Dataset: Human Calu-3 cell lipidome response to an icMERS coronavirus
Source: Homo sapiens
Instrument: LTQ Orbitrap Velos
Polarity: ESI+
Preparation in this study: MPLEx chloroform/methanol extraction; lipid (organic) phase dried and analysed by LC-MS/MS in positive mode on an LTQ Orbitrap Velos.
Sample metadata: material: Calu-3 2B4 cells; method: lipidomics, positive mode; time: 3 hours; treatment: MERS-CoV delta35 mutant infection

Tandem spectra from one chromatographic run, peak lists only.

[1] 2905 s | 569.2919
m/z:
345.044 401.106 457.169 513.231
Abundance:
10 53 100 3

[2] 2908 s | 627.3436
m/z:
159.080 161.099 187.171 265.202 271.274 289.202 314.978 327.248 339.338 341.367 342.419 343.350 345.253 353.141 371.344 433.236 451.139 527.503 541.025 566.792 567.540 568.639 569.591 585.007 591.622 608.678 609.591 610.525
Abundance:
10 10 10 25 22 14 45 15 100 70 64 20 29 10 11 11 12 10 13 11 14 14 34 45 11 25 77 28

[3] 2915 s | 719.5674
m/z:
183.958 701.633 719.557
Abundance:
100 20 7

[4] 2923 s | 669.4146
m/z:
283.346 340.023 341.407 343.292 367.422 377.255 413.488 423.443 453.460 477.353 479.533 514.512 531.501 549.453 581.608 592.775 593.588 605.627 606.677 607.676 609.518 611.476 613.550 625.648 650.531 651.702 652.606 654.561
Abundance:
16 5 10 5 10 7 7 6 6 8 7 6 7 6 5 21 16 6 8 19 10 87 11 6 8 100 19 7

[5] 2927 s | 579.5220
m/z:
123.023 135.034 136.034 137.077 149.034 151.140 152.177 163.078 165.143 166.206 222.273 239.210 240.194 241.237 247.215 265.265 266.245 267.246 295.370 304.362 321.299 322.336 323.393 503.671 505.596 522.690 560.681 561.563
Abundance:
7 12 6 9 8 7 5 5 9 5 5 51 46 6 19 100 99 14 8 7 26 34 6 5 9 5 5 14

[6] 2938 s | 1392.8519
m/z:
310.201 558.455 628.443 705.548 726.253 786.076 802.727 859.793 881.746 882.644 943.825 1043.851 1044.685 1045.703 1107.888 1129.236 1214.745 1239.630 1290.986 1332.985 1349.570 1360.208 1367.067 1378.834 1392.861
Abundance:
9 3 3 9 7 18 4 30 11 24 10 16 9 26 9 13 13 5 26 18 3 5 30 5 100

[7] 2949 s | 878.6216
m/z:
518.679 536.503 554.550 679.611 791.586 806.786 818.640 819.565 820.690 836.852 860.632 861.468
Abundance:
4 35 6 2 2 2 6 10 8 2 100 4

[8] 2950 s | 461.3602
m/z:
83.048 85.045 99.031 113.049 141.047 148.944 155.053 166.958 289.071 303.097 307.142 321.188 443.489
Abundance:
6 34 39 8 70 13 63 3 100 87 37 30 4

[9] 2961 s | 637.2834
m/z:
99.026 147.117 189.164 197.003 255.024 257.039 260.975 311.086 313.102 337.005 369.164 393.068 449.131 450.134 581.238 637.287
Abundance:
4 3 1 1 1 1 1 1 1 1 2 2 27 2 1 100

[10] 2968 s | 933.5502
m/z:
203.052 265.008 283.019 443.253 651.534 673.515 691.526
Abundance:
3 5 100 3 17 20 3

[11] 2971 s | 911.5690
m/z:
293.175 311.254 341.308 367.261 651.585 669.713
Abundance:
4 4 11 11 100 3

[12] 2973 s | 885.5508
m/z:
264.959 282.950 603.563 625.570 643.555
Abundance:
3 100 45 55 7

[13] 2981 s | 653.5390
m/z:
143.038 171.107 173.091 183.020 185.081 197.110 199.067 200.098 201.171 213.105 224.132 225.178 268.297 329.202 341.408 342.333 343.354 368.338 369.375 371.345 397.392 541.257 593.486 595.516 597.291 598.312 635.641 636.509
Abundance:
4 9 5 5 8 5 5 4 5 6 5 5 5 5 17 28 20 8 6 9 6 11 7 8 100 15 23 10

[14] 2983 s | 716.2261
m/z:
146.982 147.065 149.045 163.060 184.073 185.076 207.032 221.085 223.063 225.043 237.079 266.999 281.051 285.009 297.083 299.061 311.098 341.017 355.069 359.028 371.100 429.088 670.400
Abundance:
2 4 8 3 81 4 4 6 13 6 58 15 25 18 2 13 3 49 100 31 5 16 2

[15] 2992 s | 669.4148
m/z:
242.098 250.209 251.264 264.302 284.248 311.270 387.322 453.437 488.536 489.514 506.519 507.508 523.576 575.545 585.610 593.661 605.336 609.332 611.422 613.352 617.777 622.672 624.613 633.591 634.572 650.803 651.599 652.603
Abundance:
4 7 4 6 4 5 3 4 10 14 10 6 5 5 3 3 3 8 100 4 3 4 3 7 4 11 35 5

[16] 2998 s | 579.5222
m/z:
120.988 123.009 135.001 135.985 137.006 149.074 151.032 163.048 165.078 222.203 237.166 238.160 239.154 240.166 247.188 248.147 265.181 266.205 267.183 281.213 321.258 322.261 323.332 504.511 505.517 522.536 561.516 579.528
Abundance:
3 7 8 4 7 6 6 5 5 4 5 5 31 30 15 14 67 70 11 4 23 29 9 24 6 5 7 100

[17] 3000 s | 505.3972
m/z:
195.160 237.134 281.213 282.170 283.052 293.258 296.333 305.280 309.292 325.399 351.323 362.448 365.350 395.324 443.452 444.511 445.445 447.292 451.500 459.482 461.486 463.361 469.490 478.470 487.436 488.447 489.336 497.213
Abundance:
2 2 5 8 3 2 2 2 3 2 2 2 2 2 2 3 13 6 2 6 3 7 4 3 100 37 3 14

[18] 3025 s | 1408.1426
m/z:
98.984 125.000 184.073 185.077 186.077
Abundance:
5 14 100 13 3

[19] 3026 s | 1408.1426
m/z:
685.640 686.668 703.741 704.661 705.614 717.656 718.653 886.134 886.760 887.672 888.657
Abundance:
3 4 92 100 27 3 4 6 47 78 26

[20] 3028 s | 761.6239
m/z:
183.944 184.971 432.163 433.086 450.281 464.999 506.223 523.329 536.253 550.348 575.615 576.518 577.774 619.473 620.698 663.553 664.621 665.361 674.977 683.613 699.935 702.591 703.638 708.866 725.757 735.686 743.738 744.697
Abundance:
77 17 4 4 4 5 6 15 5 6 19 42 4 6 11 44 16 4 6 6 5 17 100 8 4 4 32 18

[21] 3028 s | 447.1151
m/z:
147.065 149.023 149.045 149.061 150.043 151.041 207.032 225.044 326.984 341.017 342.018 343.015 359.027 360.028 361.026 431.086
Abundance:
12 11 20 3 2 8 3 4 6 18 16 100 8 8 51 6

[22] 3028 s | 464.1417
m/z:
100.129 147.065 149.045 149.060 191.202 223.064 225.012 227.039 341.018 342.018 343.015 359.029 360.031 361.026 431.086
Abundance:
2 11 21 5 3 3 3 4 17 15 100 12 9 65 24

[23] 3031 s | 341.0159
m/z:
95.085 285.279 324.987 326.966 341.018
Abundance:
1 1 20 1 100

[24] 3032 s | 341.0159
m/z:
82.992 95.022 97.131 109.035 111.147 123.030 137.116 267.279 285.262 323.373 325.051 326.112
Abundance:
3 6 5 4 3 3 3 7 14 3 100 2

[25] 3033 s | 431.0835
m/z:
341.026 342.056 343.019 359.013 360.036 360.999
Abundance:
20 23 100 3 3 12

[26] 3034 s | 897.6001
m/z:
403.084 477.402 519.246 553.676 575.551 615.633 622.024 627.515 630.643 637.653 655.673 682.703 703.699 712.585 750.074 756.080 767.556 769.661 777.116 787.690 789.815 803.743 810.544 811.465 839.993 850.746 879.674 880.745
Abundance:
6 6 6 6 16 8 5 5 8 19 7 6 100 13 6 9 6 8 9 6 6 6 7 21 14 7 49 7

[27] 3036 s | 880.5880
m/z:
184.067 538.697 556.607 602.554 681.649 697.640 700.105 718.696 735.665 739.665 793.608 794.745 819.587 820.651 821.656 822.683 862.900 863.774 864.763 867.873
Abundance:
12 14 100 2 2 11 2 11 2 2 48 9 3 6 30 6 18 6 2 3

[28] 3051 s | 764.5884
m/z:
184.016 577.592 578.619 579.614 623.596 666.563 706.610
Abundance:
8 8 9 51 22 8 100

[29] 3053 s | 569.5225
m/z:
209.127 271.024 296.264 309.298 312.373 330.346 369.376 385.426 429.216 451.402 493.539 507.535 508.929 509.619 510.662 511.588 513.469 524.547 527.478 534.661 539.680 542.606 547.299 550.663 551.591 552.529 553.495 561.057
Abundance:
3 3 4 3 3 4 4 4 8 3 9 3 9 15 6 34 9 6 5 11 7 5 5 13 100 30 9 5

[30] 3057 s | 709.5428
m/z:
125.000 184.073 185.077 186.078 187.081
Abundance:
6 100 35 27 3

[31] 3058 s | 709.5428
m/z:
183.962 184.956 185.968
Abundance:
100 35 21

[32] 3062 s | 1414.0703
m/z:
706.667 707.566 708.543 720.633 721.617 722.690 889.650 890.675 1354.034 1355.038
Abundance:
86 100 21 12 15 3 4 7 4 2

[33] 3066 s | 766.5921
m/z:
183.915 581.685 583.543 584.569 623.598 624.601 625.571 668.573 706.527 707.523 708.605 728.670 748.654 749.623
Abundance:
5 3 16 3 3 5 34 12 4 100 65 2 3 4

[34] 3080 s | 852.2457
m/z:
267.076 281.056 341.194 343.069 355.104 356.182 357.104 371.223 373.199 429.186 431.195 445.258 446.303 447.184 504.260 505.243 519.129 579.218 651.644 652.682 653.653 753.738 754.764 793.634 815.905 817.168 833.738 834.805
Abundance:
3 8 4 5 18 12 15 7 4 5 6 5 4 7 3 6 3 4 10 20 100 4 4 10 7 53 3 8

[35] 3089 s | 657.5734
m/z:
371.231 383.244 429.398 445.534 447.459 465.480 473.374 481.728 509.415 525.560 527.791 544.596 554.444 559.631 569.517 594.704 597.198 599.546 600.887 601.490 605.733 614.598 621.491 622.637 639.586 640.618
Abundance:
3 4 3 4 3 3 3 3 3 4 2 2 3 2 3 2 7 11 3 4 3 2 6 2 100 41

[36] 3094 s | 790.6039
m/z:
184.027 603.656 604.681 605.641 649.615 692.591 732.615 772.671
Abundance:
10 4 6 37 27 4 100 3

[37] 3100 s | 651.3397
m/z:
181.179 277.260 295.290 322.045 341.337 595.607 631.923 632.850 634.268
Abundance:
2 11 95 54 8 2 2 5 100

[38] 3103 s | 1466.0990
m/z:
732.816 733.742 734.615 735.603 746.684 747.695 748.670 915.701 916.735 917.714 1407.120
Abundance:
52 100 50 6 7 13 8 2 5 4 5

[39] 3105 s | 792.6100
m/z:
146.982 184.073 185.077 186.078 587.502 609.485 651.527 733.479
Abundance:
13 100 13 4 7 29 8 15

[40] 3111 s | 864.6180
m/z:
522.657 540.567 653.602 679.679 702.735 733.751 763.551 804.752 806.589 807.219 846.839
Abundance:
5 57 32 34 7 3 6 2 100 5 11

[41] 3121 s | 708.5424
m/z:
184.073 185.077 186.078
Abundance:
100 28 14

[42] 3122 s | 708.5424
m/z:
184.000 184.986 185.998 690.706
Abundance:
100 31 15 3

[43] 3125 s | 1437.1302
m/z:
705.665 706.641 719.687 732.629 733.595 746.656 888.663 915.073 915.695 916.618
Abundance:
63 7 4 100 7 9 2 7 87 6

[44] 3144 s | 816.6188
m/z:
184.026 629.667 630.688 631.757 633.570 675.698 716.628 718.567 756.742 757.571 758.685 798.808 799.758
Abundance:
17 15 18 100 8 5 3 22 4 54 28 5 10

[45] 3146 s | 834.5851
m/z:
183.976 184.947 185.947 207.903 627.584 649.539 736.569 747.524
Abundance:
100 24 8 5 6 24 2 10

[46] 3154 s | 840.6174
m/z:
93.069 95.085 119.086 141.975 146.982 152.004 184.073 377.193 463.678 519.148 629.543 655.555 775.978 781.486 782.662
Abundance:
6 12 5 4 12 5 100 5 5 5 6 9 7 7 6

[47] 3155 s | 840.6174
m/z:
629.652 641.723 653.644 654.671 655.648 755.648 782.625 822.591
Abundance:
5 2 12 15 100 3 35 2

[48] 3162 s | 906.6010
m/z:
308.063 429.127 478.462 504.304 526.356 527.441 528.397 590.362 599.695 602.425 603.524 622.270 624.322 629.758 649.511 650.401 651.398 721.621 783.850 786.802 824.575 830.970 845.652 846.545 847.553 848.638 888.652 889.649
Abundance:
13 8 11 2 47 11 9 6 4 3 3 3 3 4 3 21 7 3 4 3 2 2 6 100 32 3 20 11

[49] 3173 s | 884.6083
m/z:
183.988 309.132 310.006 476.374 477.480 478.478 499.014 502.440 503.422 504.561 549.516 579.970 599.659 604.282 605.677 606.755 628.341 629.465 630.430 690.552 699.549 700.558 728.410 754.778 824.534 825.660 866.887 867.770
Abundance:
5 2 2 5 3 12 2 28 15 7 3 3 4 5 6 2 31 3 3 4 2 3 2 3 100 22 14 4

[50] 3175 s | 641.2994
m/z:
249.213 267.221 340.014 622.300 624.184 624.791
Abundance:
5 74 32 4 100 2

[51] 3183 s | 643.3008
m/z:
267.227 268.212 269.215 340.027 341.101 342.108 359.307 624.087 625.508 626.304
Abundance:
58 20 17 9 12 21 3 6 19 100
